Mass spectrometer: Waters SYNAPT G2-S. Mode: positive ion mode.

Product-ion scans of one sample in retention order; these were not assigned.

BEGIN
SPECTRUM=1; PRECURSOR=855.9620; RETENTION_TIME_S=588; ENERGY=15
n m/e height
1 62.931 999
2 120.080 180
3 129.103 156
4 255.117 149
5 713.395 162
6 745.159 180
7 762.972 225
8 771.565 147
9 777.846 251
10 783.871 172
11 784.108 141
12 796.401 215
13 814.571 147
14 823.456 321
15 829.450 147
16 836.406 176
17 846.026 163
18 854.438 204
END

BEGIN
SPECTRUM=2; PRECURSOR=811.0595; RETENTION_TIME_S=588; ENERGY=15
n m/e height
1 84.044 434
2 86.097 596
3 110.072 590
4 129.101 636
5 136.076 747
6 356.198 530
7 545.521 545
8 589.282 484
9 609.677 439
10 654.322 560
11 689.868 706
12 713.640 479
13 720.782 550
14 739.107 999
15 743.597 701
16 753.091 550
17 767.804 661
18 791.052 994
END

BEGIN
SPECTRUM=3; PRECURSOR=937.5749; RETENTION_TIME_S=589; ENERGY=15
n m/e height
1 86.096 570
2 645.344 516
3 723.722 610
4 724.401 701
5 737.762 494
6 738.483 436
7 758.129 803
8 759.625 999
9 824.597 483
10 839.779 440
11 853.953 421
12 854.413 487
13 858.829 429
14 892.136 450
15 900.630 738
16 910.802 403
17 912.813 868
18 928.609 683
END

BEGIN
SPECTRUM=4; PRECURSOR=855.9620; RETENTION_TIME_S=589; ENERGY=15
n m/e height
1 129.102 600
2 658.298 430
3 719.391 635
4 719.491 445
5 720.527 600
6 735.353 569
7 752.370 496
8 762.876 635
9 773.218 465
10 773.916 554
11 783.083 395
12 785.302 561
13 803.244 999
14 808.907 418
15 816.235 403
16 825.912 399
17 828.817 856
18 829.841 472
END

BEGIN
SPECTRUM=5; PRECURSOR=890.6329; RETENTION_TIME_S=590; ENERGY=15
n m/e height
1 84.081 365
2 129.102 321
3 750.136 290
4 751.890 352
5 767.543 435
6 831.279 487
7 847.561 381
8 853.744 285
9 871.141 439
10 877.055 506
11 878.730 381
12 879.128 926
13 880.256 999
14 880.353 394
15 881.891 370
16 885.087 326
17 887.643 450
18 888.985 357
END

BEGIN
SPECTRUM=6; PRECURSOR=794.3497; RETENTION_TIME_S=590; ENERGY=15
n m/e height
1 84.045 517
2 84.081 999
3 129.102 524
4 142.087 484
5 171.110 443
6 181.097 455
7 388.746 480
8 503.767 468
9 718.934 365
10 723.383 660
11 730.946 410
12 733.518 419
13 755.210 378
14 758.527 504
15 777.246 591
16 786.995 579
17 791.393 464
18 792.553 611
END

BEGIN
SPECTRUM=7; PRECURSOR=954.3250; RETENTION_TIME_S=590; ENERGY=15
n m/e height
1 705.403 456
2 727.916 548
3 804.372 999
4 835.525 642
5 856.145 653
6 856.770 425
7 861.724 425
8 901.649 597
9 904.600 628
10 913.369 482
11 918.311 442
12 926.499 444
13 931.907 543
14 932.917 783
15 941.829 670
16 942.225 634
17 951.203 618
18 951.304 609
END

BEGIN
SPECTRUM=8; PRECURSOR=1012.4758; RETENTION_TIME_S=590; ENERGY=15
n m/e height
1 185.075 999
2 286.322 393
3 788.668 258
4 801.650 357
5 813.388 277
6 826.765 194
7 868.230 311
8 882.966 228
9 886.264 207
10 911.047 225
11 931.896 217
12 971.180 308
13 975.023 200
14 983.850 231
15 995.037 218
16 997.998 384
17 1001.300 249
18 1008.864 327
END

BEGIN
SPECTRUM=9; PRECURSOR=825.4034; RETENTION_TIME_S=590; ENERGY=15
n m/e height
1 273.105 370
2 303.158 465
3 501.179 378
4 511.523 456
5 546.963 382
6 606.728 440
7 624.336 370
8 625.238 789
9 658.977 390
10 671.737 395
11 687.347 394
12 696.134 415
13 753.579 378
14 778.020 436
15 793.997 999
16 812.631 390
17 817.443 621
18 819.893 798
END

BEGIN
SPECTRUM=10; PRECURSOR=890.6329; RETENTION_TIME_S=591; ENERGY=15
n m/e height
1 119.049 539
2 506.158 562
3 693.283 921
4 702.177 476
5 715.897 451
6 790.829 492
7 816.656 956
8 824.023 488
9 844.387 554
10 847.336 507
11 848.445 734
12 852.883 722
13 861.544 687
14 863.419 507
15 868.011 999
16 871.207 453
17 885.862 687
18 888.138 944
END

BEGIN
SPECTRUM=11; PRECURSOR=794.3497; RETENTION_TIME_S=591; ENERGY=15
n m/e height
1 84.081 828
2 129.104 556
3 468.231 579
4 577.286 550
5 625.327 579
6 666.038 656
7 666.363 603
8 667.735 603
9 704.231 816
10 717.426 639
11 718.431 665
12 746.031 662
13 754.027 627
14 754.401 910
15 768.028 544
16 769.379 999
17 778.755 544
18 785.029 698
END

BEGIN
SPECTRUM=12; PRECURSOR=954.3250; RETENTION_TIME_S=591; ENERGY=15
n m/e height
1 547.993 801
2 693.770 807
3 699.470 434
4 717.716 404
5 735.674 347
6 816.093 368
7 865.473 250
8 883.468 297
9 886.433 496
10 890.499 261
11 893.344 430
12 911.017 348
13 935.479 999
14 951.138 339
15 951.604 333
16 951.685 364
17 952.155 265
18 952.693 254
END

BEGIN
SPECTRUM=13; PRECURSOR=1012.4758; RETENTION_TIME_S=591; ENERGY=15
n m/e height
1 86.097 667
2 747.903 766
3 750.844 593
4 756.872 550
5 795.404 593
6 809.062 593
7 865.038 610
8 882.273 880
9 887.809 872
10 896.273 584
11 901.062 563
12 938.111 572
13 939.952 758
14 962.709 779
15 990.488 525
16 994.365 808
17 1008.529 999
18 1010.220 686
END

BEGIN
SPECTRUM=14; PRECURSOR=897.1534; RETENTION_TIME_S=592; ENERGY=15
n m/e height
1 120.081 455
2 627.347 433
3 677.897 693
4 773.496 490
5 803.437 554
6 807.456 970
7 831.175 433
8 849.694 407
9 854.896 569
10 863.502 815
11 865.018 611
12 868.185 999
13 871.266 592
14 873.467 464
15 879.873 436
16 889.363 534
17 891.132 429
18 893.138 747
END

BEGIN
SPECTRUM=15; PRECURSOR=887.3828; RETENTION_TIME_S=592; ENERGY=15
n m/e height
1 215.947 999
2 742.477 731
3 753.886 484
4 758.391 564
5 784.841 549
6 792.470 546
7 810.265 746
8 824.214 675
9 827.236 731
10 831.852 444
11 833.219 956
12 843.640 456
13 845.010 447
14 856.490 928
15 858.701 444
16 867.666 586
17 875.968 579
18 885.184 509
END

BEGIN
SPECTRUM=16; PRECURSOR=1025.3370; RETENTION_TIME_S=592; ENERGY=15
n m/e height
1 215.963 396
2 721.533 608
3 803.946 350
4 830.422 332
5 863.900 348
6 870.289 656
7 890.939 330
8 894.166 999
9 916.659 455
10 918.162 428
11 941.207 621
12 943.430 355
13 969.796 426
14 990.327 439
15 1018.425 742
16 1022.814 400
17 1023.675 500
18 1023.752 569
END

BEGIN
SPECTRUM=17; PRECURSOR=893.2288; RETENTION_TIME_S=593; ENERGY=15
n m/e height
1 693.041 259
2 758.542 253
3 791.959 258
4 813.231 265
5 815.716 267
6 832.348 613
7 833.442 999
8 849.289 367
9 853.170 276
10 854.052 317
11 863.958 448
12 864.857 444
13 872.576 344
14 880.264 338
15 883.118 463
16 887.110 373
17 890.526 713
18 890.579 342
END

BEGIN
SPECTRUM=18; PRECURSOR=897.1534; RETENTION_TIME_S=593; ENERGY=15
n m/e height
1 86.096 403
2 602.922 633
3 626.153 398
4 668.129 306
5 724.667 322
6 751.382 337
7 755.881 999
8 764.198 468
9 767.166 416
10 812.045 410
11 821.621 369
12 821.822 348
13 838.960 356
14 854.566 552
15 869.827 494
16 880.620 936
17 891.092 306
18 893.811 523
END

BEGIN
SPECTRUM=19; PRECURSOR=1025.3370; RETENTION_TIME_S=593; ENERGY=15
n m/e height
1 84.044 391
2 813.345 418
3 815.716 750
4 819.079 743
5 841.817 494
6 844.469 380
7 861.231 477
8 895.782 398
9 917.480 432
10 940.918 749
11 947.014 667
12 966.842 999
13 967.485 635
14 977.019 512
15 980.847 567
16 1004.214 595
17 1008.523 660
18 1016.256 408
END

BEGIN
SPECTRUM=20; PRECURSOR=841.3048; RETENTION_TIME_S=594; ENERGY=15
n m/e height
1 112.923 445
2 156.826 999
3 703.316 489
4 736.807 444
5 762.656 338
6 790.100 362
7 793.875 356
8 800.936 351
9 809.219 444
10 812.276 394
11 814.869 894
12 818.542 668
13 819.982 735
14 823.966 379
15 830.382 422
16 831.466 780
17 834.014 575
18 839.561 336
END

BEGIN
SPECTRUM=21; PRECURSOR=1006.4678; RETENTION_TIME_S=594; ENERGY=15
n m/e height
1 561.109 313
2 703.222 435
3 740.987 386
4 753.397 369
5 769.651 589
6 780.208 789
7 811.285 347
8 858.419 370
9 860.018 586
10 883.452 381
11 898.126 386
12 902.848 999
13 906.629 413
14 915.276 471
15 940.860 340
16 956.743 310
17 989.986 681
18 990.434 322
END

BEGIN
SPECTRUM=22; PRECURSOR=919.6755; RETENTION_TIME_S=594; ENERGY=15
n m/e height
1 120.080 429
2 215.141 390
3 639.152 642
4 696.174 505
5 723.232 649
6 777.412 390
7 788.711 508
8 811.809 494
9 820.939 703
10 826.417 718
11 843.143 675
12 850.446 462
13 852.717 952
14 857.216 411
15 866.047 580
16 868.622 999
17 911.980 898
18 915.624 512
END

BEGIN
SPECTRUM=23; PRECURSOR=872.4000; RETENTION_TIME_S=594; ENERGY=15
n m/e height
1 120.081 614
2 308.159 400
3 629.669 483
4 637.334 403
5 657.597 403
6 675.524 490
7 685.835 392
8 686.613 436
9 737.368 596
10 748.514 458
11 748.762 472
12 749.400 410
13 798.756 483
14 799.737 999
15 818.561 378
16 832.648 836
17 837.453 730
18 843.644 381
END

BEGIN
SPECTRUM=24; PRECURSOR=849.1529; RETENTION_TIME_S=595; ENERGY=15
n m/e height
1 110.070 616
2 129.102 900
3 136.076 749
4 424.151 534
5 603.044 505
6 623.354 639
7 649.289 912
8 691.333 523
9 707.738 668
10 718.169 831
11 733.879 500
12 739.000 767
13 778.878 813
14 783.227 953
15 802.409 767
16 818.439 651
17 830.851 779
18 847.127 999
END

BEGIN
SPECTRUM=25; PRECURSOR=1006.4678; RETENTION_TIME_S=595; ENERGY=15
n m/e height
1 632.381 615
2 737.796 999
3 758.957 438
4 769.421 387
5 817.198 344
6 854.790 821
7 860.204 456
8 880.573 423
9 903.124 351
10 952.780 496
11 953.626 470
12 954.090 590
13 969.107 695
14 972.584 463
15 988.154 369
16 989.756 496
17 997.081 351
18 998.055 509
END

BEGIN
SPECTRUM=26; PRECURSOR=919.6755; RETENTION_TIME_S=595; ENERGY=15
n m/e height
1 120.081 594
2 616.490 511
3 622.334 871
4 623.840 673
5 638.302 559
6 732.216 524
7 772.175 620
8 820.750 559
9 821.625 497
10 853.616 511
11 857.293 761
12 867.740 783
13 874.341 572
14 882.222 840
15 895.431 999
16 912.164 620
17 915.402 862
18 915.660 801
END

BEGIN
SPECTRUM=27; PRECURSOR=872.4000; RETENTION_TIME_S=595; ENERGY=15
n m/e height
1 217.137 366
2 300.085 273
3 603.788 321
4 608.834 301
5 708.632 280
6 718.724 318
7 755.823 273
8 756.089 999
9 763.486 439
10 765.242 363
11 776.818 546
12 778.176 325
13 790.398 273
14 819.214 501
15 840.446 280
16 864.672 684
17 868.313 601
18 870.024 398
END

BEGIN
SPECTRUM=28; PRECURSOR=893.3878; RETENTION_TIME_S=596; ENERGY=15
n m/e height
1 371.086 268
2 718.202 322
3 780.269 999
4 799.922 475
5 811.231 549
6 824.732 659
7 827.779 543
8 848.025 404
9 849.163 283
10 856.698 641
11 858.135 399
12 859.090 290
13 859.219 386
14 861.975 309
15 880.150 269
16 882.271 297
17 884.038 458
18 887.318 260
END

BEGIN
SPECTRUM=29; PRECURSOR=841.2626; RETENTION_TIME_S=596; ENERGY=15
n m/e height
1 86.096 365
2 120.080 306
3 129.102 315
4 136.077 244
5 197.057 999
6 621.666 318
7 678.358 273
8 734.693 273
9 755.922 477
10 757.838 303
11 774.026 450
12 775.551 263
13 807.333 345
14 807.614 308
15 823.979 296
16 831.017 502
17 831.801 291
18 836.473 870
END

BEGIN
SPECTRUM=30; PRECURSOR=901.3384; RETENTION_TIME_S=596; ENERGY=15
n m/e height
1 70.064 442
2 86.097 431
3 110.070 553
4 120.078 472
5 673.347 726
6 691.349 538
7 727.392 590
8 780.204 999
9 780.675 590
10 789.715 925
11 796.840 494
12 814.115 858
13 835.033 475
14 842.572 446
15 848.747 556
16 856.635 568
17 896.287 546
18 898.866 711
END

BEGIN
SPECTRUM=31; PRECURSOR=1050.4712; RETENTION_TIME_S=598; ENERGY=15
n m/e height
1 183.116 553
2 396.891 810
3 513.267 590
4 586.289 636
5 597.311 598
6 713.909 515
7 741.750 696
8 746.688 636
9 762.421 545
10 765.780 583
11 784.208 999
12 816.374 939
13 881.961 696
14 885.455 553
15 947.667 530
16 1001.496 507
17 1009.266 825
18 1035.273 779
END

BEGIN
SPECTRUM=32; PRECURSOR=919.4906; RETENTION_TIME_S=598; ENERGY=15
n m/e height
1 120.081 624
2 542.466 416
3 650.405 454
4 668.566 427
5 745.702 848
6 746.388 416
7 765.370 686
8 765.651 707
9 772.154 470
10 794.947 642
11 796.367 999
12 808.108 545
13 808.965 416
14 817.698 988
15 846.420 745
16 874.764 886
17 897.998 529
18 917.508 427
END

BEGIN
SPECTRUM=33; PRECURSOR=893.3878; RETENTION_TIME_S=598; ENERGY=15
n m/e height
1 129.102 497
2 591.741 488
3 691.481 537
4 706.356 401
5 711.966 592
6 762.544 624
7 769.639 930
8 778.547 999
9 800.045 453
10 801.241 687
11 802.130 540
12 805.414 537
13 805.749 485
14 813.184 427
15 813.510 419
16 865.302 471
17 867.718 448
18 884.078 693
END

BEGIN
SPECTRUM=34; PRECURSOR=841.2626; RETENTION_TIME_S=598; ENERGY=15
n m/e height
1 86.097 960
2 129.103 432
3 446.720 480
4 517.574 999
5 574.866 432
6 656.360 428
7 713.485 749
8 717.925 831
9 754.820 572
10 763.643 600
11 787.434 490
12 794.661 533
13 803.830 643
14 806.444 543
15 808.705 533
16 828.046 663
17 833.458 591
18 833.883 773
END

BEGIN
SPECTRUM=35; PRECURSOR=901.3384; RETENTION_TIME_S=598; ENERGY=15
n m/e height
1 120.081 566
2 129.105 518
3 359.155 481
4 516.033 524
5 544.291 611
6 678.153 999
7 681.158 783
8 716.814 586
9 728.402 524
10 777.546 629
11 778.263 487
12 792.914 586
13 796.484 604
14 833.080 469
15 834.471 579
16 839.106 518
17 860.227 839
18 893.305 771
END

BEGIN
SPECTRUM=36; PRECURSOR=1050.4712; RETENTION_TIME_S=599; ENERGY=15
n m/e height
1 104.054 749
2 249.131 472
3 347.657 439
4 450.240 432
5 508.066 587
6 686.565 412
7 740.602 540
8 805.384 445
9 814.433 425
10 881.499 823
11 884.619 574
12 924.477 439
13 954.143 533
14 954.464 540
15 972.495 999
16 997.199 493
17 1011.226 425
18 1048.619 695
END

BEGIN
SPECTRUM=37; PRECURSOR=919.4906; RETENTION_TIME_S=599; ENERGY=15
n m/e height
1 173.128 259
2 191.117 279
3 321.154 240
4 542.256 366
5 689.448 999
6 722.656 595
7 775.453 301
8 775.647 336
9 782.224 278
10 793.420 431
11 815.785 393
12 827.798 572
13 843.276 259
14 870.998 275
15 881.728 248
16 887.914 301
17 907.457 301
18 910.993 328
END

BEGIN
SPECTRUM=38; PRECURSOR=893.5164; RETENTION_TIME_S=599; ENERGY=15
n m/e height
1 59.892 366
2 94.008 368
3 293.196 505
4 773.671 489
5 824.540 332
6 842.153 520
7 843.394 435
8 857.272 551
9 858.749 439
10 864.391 347
11 864.672 548
12 868.802 346
13 869.782 520
14 876.592 999
15 880.330 313
16 886.843 700
17 889.703 464
18 891.963 509
END

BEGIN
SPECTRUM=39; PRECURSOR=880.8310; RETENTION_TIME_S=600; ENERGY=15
n m/e height
1 190.084 725
2 262.297 999
3 659.981 354
4 701.924 538
5 725.047 261
6 730.879 232
7 752.504 450
8 753.018 210
9 782.988 315
10 795.181 310
11 795.951 279
12 824.299 191
13 852.412 208
14 854.075 408
15 868.449 326
16 869.161 179
17 877.655 396
18 877.729 224
END

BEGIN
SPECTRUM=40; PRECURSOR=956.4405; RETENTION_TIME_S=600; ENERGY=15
n m/e height
1 120.082 418
2 661.346 533
3 758.909 459
4 771.721 779
5 790.123 393
6 832.438 503
7 859.692 951
8 869.934 430
9 872.227 540
10 873.318 716
11 876.667 437
12 888.734 503
13 897.288 599
14 930.075 466
15 943.145 999
16 945.663 415
17 954.848 496
18 956.438 408
END

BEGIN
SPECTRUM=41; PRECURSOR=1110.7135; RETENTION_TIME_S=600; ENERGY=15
n m/e height
1 156.076 444
2 255.998 479
3 421.782 444
4 622.276 434
5 782.791 770
6 810.807 444
7 833.178 448
8 864.409 699
9 868.532 497
10 874.869 466
11 883.325 533
12 910.656 430
13 1002.211 399
14 1006.402 390
15 1047.196 564
16 1063.481 497
17 1081.060 645
18 1108.967 999
END

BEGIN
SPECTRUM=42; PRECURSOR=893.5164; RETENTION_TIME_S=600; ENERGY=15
n m/e height
1 136.075 397
2 361.852 999
3 702.944 507
4 711.972 555
5 723.189 355
6 744.400 587
7 754.232 367
8 764.439 415
9 784.977 388
10 824.996 510
11 845.098 862
12 873.121 919
13 881.657 349
14 884.202 516
15 885.490 948
16 890.972 418
17 891.455 779
18 891.708 787
END

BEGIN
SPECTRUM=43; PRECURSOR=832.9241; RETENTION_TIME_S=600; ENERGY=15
n m/e height
1 84.044 336
2 120.084 301
3 129.102 289
4 424.745 464
5 437.168 351
6 554.938 297
7 592.385 308
8 597.844 464
9 657.647 281
10 669.991 308
11 729.887 254
12 735.379 628
13 740.183 277
14 753.406 539
15 773.792 379
16 807.413 281
17 812.738 999
18 824.757 320
END

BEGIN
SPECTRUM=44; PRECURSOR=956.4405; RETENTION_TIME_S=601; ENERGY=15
n m/e height
1 158.131 812
2 358.186 999
3 402.294 344
4 631.404 312
5 693.351 242
6 711.873 250
7 762.375 337
8 773.232 418
9 785.592 250
10 832.021 265
11 847.431 265
12 873.247 238
13 882.482 382
14 883.287 240
15 893.843 352
16 895.796 289
17 911.329 255
18 916.578 310
END

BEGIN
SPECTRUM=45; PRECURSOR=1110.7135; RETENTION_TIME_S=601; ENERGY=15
n m/e height
1 534.779 401
2 677.843 518
3 724.077 753
4 747.216 481
5 773.762 497
6 816.403 417
7 830.919 641
8 868.257 390
9 949.927 625
10 957.966 417
11 959.157 395
12 962.669 780
13 1009.741 999
14 1037.265 449
15 1039.014 427
16 1084.510 818
17 1101.360 919
18 1110.729 604
END

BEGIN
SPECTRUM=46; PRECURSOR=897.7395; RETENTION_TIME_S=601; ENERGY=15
n m/e height
1 74.905 361
2 760.384 351
3 791.885 571
4 821.120 348
5 830.309 487
6 843.211 690
7 844.013 308
8 845.363 374
9 847.012 708
10 848.641 403
11 857.881 999
12 860.301 739
13 871.764 348
14 874.268 289
15 878.543 381
16 884.894 655
17 891.110 334
18 892.335 440
END

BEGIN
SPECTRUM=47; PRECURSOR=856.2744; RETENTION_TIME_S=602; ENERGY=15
n m/e height
1 120.082 240
2 129.102 271
3 171.074 245
4 450.883 999
5 522.573 244
6 639.386 251
7 660.554 249
8 726.419 304
9 729.984 355
10 734.797 309
11 765.582 316
12 769.185 340
13 787.793 249
14 788.010 343
15 788.616 288
16 796.053 266
17 800.788 266
18 818.937 237
END

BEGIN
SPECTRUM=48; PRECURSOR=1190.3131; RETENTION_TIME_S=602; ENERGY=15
n m/e height
1 244.022 999
2 658.096 266
3 779.414 434
4 814.268 323
5 867.431 377
6 888.468 320
7 914.266 360
8 951.461 427
9 956.893 293
10 1016.523 340
11 1021.473 266
12 1072.928 535
13 1090.828 279
14 1127.179 303
15 1162.526 286
16 1186.774 461
17 1187.576 420
18 1187.673 373
END

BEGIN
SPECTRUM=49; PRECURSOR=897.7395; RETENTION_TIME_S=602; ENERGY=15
n m/e height
1 84.083 413
2 86.097 473
3 484.988 445
4 599.337 843
5 609.141 648
6 611.301 472
7 766.127 589
8 768.875 578
9 789.429 429
10 810.264 449
11 833.656 542
12 836.022 449
13 850.761 999
14 862.238 519
15 862.808 656
16 877.698 484
17 883.384 620
18 885.718 472
END

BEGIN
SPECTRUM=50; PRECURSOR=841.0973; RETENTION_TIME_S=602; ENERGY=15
n m/e height
1 79.983 441
2 245.128 457
3 520.282 419
4 532.875 674
5 671.723 647
6 698.516 455
7 699.059 584
8 719.329 464
9 721.632 611
10 722.837 709
11 778.853 620
12 800.536 731
13 803.226 575
14 807.394 647
15 820.557 593
16 824.493 450
17 829.427 433
18 838.136 999
END

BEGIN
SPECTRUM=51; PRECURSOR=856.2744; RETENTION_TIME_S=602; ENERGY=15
n m/e height
1 70.065 590
2 155.044 421
3 183.150 614
4 236.107 456
5 243.132 444
6 423.225 456
7 469.399 432
8 532.820 701
9 585.335 543
10 612.080 508
11 651.095 438
12 666.561 567
13 741.147 520
14 744.212 999
15 763.567 672
16 778.011 830
17 809.412 765
18 813.062 467
END

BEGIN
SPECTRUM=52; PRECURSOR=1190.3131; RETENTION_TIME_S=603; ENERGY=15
n m/e height
1 125.074 134
2 197.032 999
3 646.869 130
4 669.860 163
5 782.425 118
6 943.513 185
7 945.012 119
8 990.998 342
9 1021.504 193
10 1025.291 177
11 1048.961 110
12 1115.747 113
13 1133.395 253
14 1158.406 143
15 1160.292 213
16 1167.353 132
17 1184.046 129
18 1188.397 121
END

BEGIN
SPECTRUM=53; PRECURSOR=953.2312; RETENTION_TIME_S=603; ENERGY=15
n m/e height
1 765.081 438
2 844.924 567
3 856.132 640
4 857.772 879
5 870.425 396
6 873.098 421
7 874.863 489
8 878.142 746
9 884.742 515
10 902.704 765
11 905.306 999
12 909.612 477
13 912.191 938
14 921.697 646
15 921.721 490
16 944.436 700
17 946.551 520
18 951.366 503
END

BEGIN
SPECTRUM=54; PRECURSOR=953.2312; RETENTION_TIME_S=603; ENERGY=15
n m/e height
1 733.168 225
2 792.359 999
3 809.815 217
4 836.742 207
5 869.368 233
6 894.174 299
7 905.253 420
8 905.488 225
9 907.963 305
10 915.783 381
11 920.435 285
12 921.859 225
13 922.665 272
14 930.261 699
15 937.113 253
16 941.402 384
17 947.461 324
18 949.860 220
END

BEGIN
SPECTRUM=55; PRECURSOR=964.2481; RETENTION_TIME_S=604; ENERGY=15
n m/e height
1 210.169 567
2 811.563 416
3 859.721 400
4 860.903 851
5 862.373 659
6 865.405 999
7 870.320 919
8 905.516 528
9 917.122 525
10 928.271 538
11 940.038 579
12 943.007 914
13 948.935 765
14 949.114 505
15 953.574 533
16 954.050 445
17 955.079 400
18 955.511 599
END

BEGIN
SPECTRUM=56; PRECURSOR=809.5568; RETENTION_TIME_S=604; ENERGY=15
n m/e height
1 203.892 999
2 491.034 631
3 493.525 400
4 535.168 420
5 567.043 589
6 581.897 716
7 649.253 330
8 651.933 410
9 681.179 405
10 706.296 726
11 711.529 368
12 712.917 674
13 718.925 349
14 729.262 683
15 749.387 363
16 774.268 339
17 778.048 589
18 792.619 485
END

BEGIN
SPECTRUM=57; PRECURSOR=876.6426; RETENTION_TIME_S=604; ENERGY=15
n m/e height
1 134.030 733
2 134.152 592
3 159.089 495
4 199.072 487
5 379.655 395
6 628.471 367
7 750.401 391
8 768.992 375
9 777.238 673
10 786.085 689
11 804.552 919
12 805.182 915
13 839.454 370
14 843.840 431
15 845.803 431
16 866.961 999
17 869.199 447
18 875.059 415
END

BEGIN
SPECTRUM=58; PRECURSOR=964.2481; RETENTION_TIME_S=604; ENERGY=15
n m/e height
1 84.081 218
2 223.112 342
3 700.391 198
4 742.733 265
5 743.919 327
6 761.790 246
7 797.012 174
8 833.795 198
9 849.985 999
10 850.766 156
11 851.385 200
12 877.464 183
13 898.060 230
14 922.624 344
15 925.512 156
16 944.797 155
17 951.671 200
18 957.846 242
END

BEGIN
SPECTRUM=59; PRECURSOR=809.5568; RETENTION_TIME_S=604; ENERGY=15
n m/e height
1 86.095 332
2 120.079 402
3 321.216 293
4 366.753 493
5 404.686 302
6 610.613 344
7 613.983 327
8 659.967 999
9 675.413 485
10 691.837 463
11 741.486 451
12 754.546 332
13 755.405 306
14 775.417 366
15 780.704 591
16 789.775 327
17 801.212 544
18 804.155 315
END

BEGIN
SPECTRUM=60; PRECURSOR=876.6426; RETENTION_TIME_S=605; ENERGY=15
n m/e height
1 120.081 808
2 639.320 604
3 677.052 455
4 710.357 485
5 787.819 437
6 789.878 455
7 798.719 515
8 806.838 532
9 807.272 736
10 811.105 598
11 830.912 592
12 832.769 879
13 836.906 461
14 844.575 825
15 845.457 455
16 850.419 628
17 857.329 999
18 862.157 640
END

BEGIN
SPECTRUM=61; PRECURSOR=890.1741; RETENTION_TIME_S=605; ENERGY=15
n m/e height
1 54.030 457
2 70.882 494
3 131.011 505
4 147.957 452
5 325.104 999
6 784.720 459
7 810.923 538
8 828.228 378
9 830.610 565
10 839.887 564
11 850.750 564
12 856.411 610
13 864.020 582
14 870.903 379
15 875.622 925
16 876.052 417
17 877.599 765
18 877.773 608
END

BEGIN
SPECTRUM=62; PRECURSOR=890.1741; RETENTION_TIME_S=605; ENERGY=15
n m/e height
1 112.844 894
2 610.376 468
3 680.965 999
4 749.114 437
5 763.615 566
6 771.514 433
7 786.848 444
8 798.895 594
9 806.092 618
10 820.425 486
11 820.937 713
12 835.927 500
13 838.100 601
14 841.425 608
15 844.114 527
16 851.866 569
17 885.190 426
18 888.445 950
END

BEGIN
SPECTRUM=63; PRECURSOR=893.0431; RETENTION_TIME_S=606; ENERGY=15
n m/e height
1 540.907 434
2 760.837 412
3 760.987 475
4 779.817 466
5 831.269 373
6 850.605 828
7 856.420 668
8 858.276 393
9 859.762 894
10 861.362 729
11 865.708 559
12 868.001 999
13 880.677 604
14 880.975 392
15 885.411 701
16 887.846 591
17 889.285 515
18 890.259 426
END

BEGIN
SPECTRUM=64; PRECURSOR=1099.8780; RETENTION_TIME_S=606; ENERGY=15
n m/e height
1 103.005 647
2 315.076 285
3 892.781 352
4 897.877 360
5 914.880 332
6 980.326 258
7 984.109 254
8 1010.733 254
9 1032.276 547
10 1038.146 252
11 1047.228 246
12 1076.298 246
13 1080.239 580
14 1082.172 299
15 1092.036 332
16 1092.181 262
17 1097.961 391
18 1099.882 999
END

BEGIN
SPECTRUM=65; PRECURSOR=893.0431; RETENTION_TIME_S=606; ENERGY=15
n m/e height
1 120.081 365
2 129.102 327
3 404.988 360
4 693.380 406
5 712.234 314
6 756.369 421
7 765.141 307
8 787.876 427
9 790.350 999
10 831.556 317
11 831.892 685
12 841.250 319
13 843.584 322
14 852.282 396
15 872.114 593
16 878.919 450
17 880.271 289
18 890.294 836
END

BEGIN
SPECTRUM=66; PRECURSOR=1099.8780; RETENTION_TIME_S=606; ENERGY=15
n m/e height
1 140.091 276
2 286.884 662
3 432.156 999
4 718.424 260
5 812.450 314
6 815.932 263
7 824.482 443
8 841.696 466
9 855.297 450
10 886.163 240
11 893.765 345
12 905.714 399
13 911.139 250
14 922.350 360
15 955.427 443
16 987.403 277
17 994.185 327
18 996.495 296
END

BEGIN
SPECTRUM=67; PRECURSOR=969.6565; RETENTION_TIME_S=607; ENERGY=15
n m/e height
1 162.174 999
2 504.960 172
3 744.844 191
4 782.105 349
5 788.694 197
6 795.945 185
7 809.904 363
8 823.011 363
9 850.420 236
10 866.348 271
11 876.810 283
12 885.171 502
13 904.979 215
14 919.748 306
15 936.716 185
16 965.868 242
17 966.129 324
18 966.952 484
END

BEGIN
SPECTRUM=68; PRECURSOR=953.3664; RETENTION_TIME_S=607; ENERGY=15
n m/e height
1 60.917 419
2 179.067 365
3 829.396 428
4 847.343 820
5 850.732 282
6 873.990 402
7 879.809 999
8 889.331 335
9 894.034 303
10 901.422 311
11 906.789 292
12 908.966 507
13 914.321 512
14 916.613 461
15 924.055 285
16 936.535 687
17 938.503 509
18 943.618 524
END

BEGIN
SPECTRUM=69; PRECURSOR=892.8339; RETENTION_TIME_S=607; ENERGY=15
n m/e height
1 70.065 424
2 379.221 519
3 565.592 541
4 594.159 454
5 670.585 412
6 702.507 726
7 724.359 530
8 752.060 541
9 760.963 689
10 808.294 878
11 809.679 492
12 824.499 478
13 834.172 428
14 840.916 787
15 868.163 488
16 870.504 458
17 872.378 601
18 874.646 999
END

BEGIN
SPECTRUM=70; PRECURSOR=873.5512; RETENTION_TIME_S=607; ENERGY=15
n m/e height
1 186.216 999
2 224.085 654
3 549.914 270
4 669.832 238
5 690.263 412
6 708.905 351
7 709.175 217
8 711.214 340
9 717.687 200
10 772.091 385
11 780.134 220
12 782.273 295
13 807.663 303
14 808.039 286
15 816.424 319
16 847.433 227
17 852.152 206
18 853.116 199
END

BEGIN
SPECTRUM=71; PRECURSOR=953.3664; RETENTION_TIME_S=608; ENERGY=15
n m/e height
1 70.065 514
2 211.140 515
3 564.979 676
4 729.562 737
5 832.880 588
6 849.152 711
7 868.599 626
8 876.434 496
9 897.936 565
10 911.874 534
11 929.494 707
12 930.056 741
13 936.986 603
14 937.354 676
15 944.289 765
16 946.549 999
17 949.296 780
18 950.495 484
END

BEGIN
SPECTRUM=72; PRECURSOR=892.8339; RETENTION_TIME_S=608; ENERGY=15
n m/e height
1 115.088 340
2 159.088 375
3 520.291 388
4 699.386 381
5 717.924 410
6 747.080 345
7 754.350 392
8 814.520 672
9 826.285 521
10 826.471 704
11 831.056 586
12 842.151 349
13 843.416 439
14 859.899 550
15 863.475 420
16 881.562 557
17 884.446 999
18 890.590 715
END

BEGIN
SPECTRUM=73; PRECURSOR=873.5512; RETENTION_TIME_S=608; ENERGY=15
n m/e height
1 256.141 502
2 577.453 638
3 590.337 858
4 591.331 975
5 690.248 454
6 760.446 545
7 766.626 674
8 771.867 882
9 805.784 686
10 810.462 907
11 826.329 460
12 829.603 754
13 829.845 460
14 832.798 791
15 834.280 729
16 834.995 564
17 860.979 460
18 863.731 999
END

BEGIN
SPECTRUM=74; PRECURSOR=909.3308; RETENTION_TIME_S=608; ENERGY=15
n m/e height
1 104.996 215
2 195.790 621
3 787.197 273
4 814.205 382
5 816.336 537
6 822.546 717
7 831.214 639
8 846.628 616
9 849.036 233
10 862.283 252
11 867.918 529
12 868.235 556
13 881.062 348
14 888.741 287
15 893.350 484
16 893.675 264
17 896.502 999
18 904.642 244
END
